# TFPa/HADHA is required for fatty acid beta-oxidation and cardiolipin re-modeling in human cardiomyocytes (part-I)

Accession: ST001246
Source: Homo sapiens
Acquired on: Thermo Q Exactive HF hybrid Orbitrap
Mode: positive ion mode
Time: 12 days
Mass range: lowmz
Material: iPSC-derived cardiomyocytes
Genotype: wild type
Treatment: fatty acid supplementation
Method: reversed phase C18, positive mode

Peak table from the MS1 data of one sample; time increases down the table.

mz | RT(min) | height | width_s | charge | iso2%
648.5616 | 8.03 | 1.8e5 | 4 | - | -
213.1596 | 8.04 | 3.0e5 | 3 | - | -
214.1087 | 8.05 | 1.8e5 | 7 | - | -
303.1470 | 8.06 | 3.7e5 | 40 | - | -
142.0040 | 8.07 | 2.1e5 | 6 | - | -
214.1012 | 8.08 | 8.6e5 | 11 | - | -
213.1617 | 8.09 | 3.6e5 | 2 | - | -
698.6426 | 8.10 | 2.8e5 | 3 | - | -
130.1533 | 8.10 | 1.9e5 | 13 | - | -
151.0275 | 8.10 | 1.9e5 | 25 | - | -
676.6604 | 8.11 | 2.3e5 | 3 | 1 | -
150.0267 | 8.12 | 2.4e6 | 8 | - | -
130.1613 | 8.12 | 4.3e5 | 6 | - | -
608.6341 | 8.12 | 3.6e5 | 4 | 1 | -
198.1767 | 8.12 | 2.5e5 | 14 | - | -
694.6821 | 8.12 | 1.9e5 | 4 | 1 | -
699.6457 | 8.12 | 1.8e5 | 4 | - | -
213.1625 | 8.13 | 3.3e5 | 3 | - | -
214.1088 | 8.13 | 2.6e5 | 2 | - | -
950.7780 | 8.15 | 2.6e5 | 3 | 1 | -
632.6343 | 8.15 | 1.5e6 | 5 | 1 | -
737.7501 | 8.15 | 6.7e5 | 5 | 1 | 15
750.5581 | 8.15 | 2.4e5 | 6 | - | -
751.7652 | 8.16 | 3.1e5 | 5 | 1 | -
214.0705 | 8.17 | 2.2e5 | 6 | - | -
721.7547 | 8.19 | 3.3e5 | 5 | 1 | -
634.6497 | 8.20 | 1.1e6 | 5 | 1 | -
656.6317 | 8.20 | 3.4e5 | 4 | 1 | -
214.0338 | 8.21 | 1.8e5 | 6 | - | -
150.0267 | 8.23 | 2.2e6 | 6 | - | -
135.0838 | 8.24 | 5.6e5 | 23 | - | -
125.1074 | 8.24 | 4.4e5 | 145 | - | -
130.1533 | 8.25 | 2.3e5 | 4 | - | -
190.0500 | 8.26 | 2.0e5 | 3 | - | -
196.1794 | 8.28 | 1.8e5 | 6 | - | -
196.1592 | 8.28 | 1.8e5 | 13 | - | -
124.0870 | 8.30 | 3.8e5 | 108 | - | -
279.1735 | 8.30 | 2.7e5 | 10 | - | -
149.0163 | 8.30 | 2.0e5 | 5 | - | -
213.2320 | 8.34 | 1.9e5 | 4 | - | -
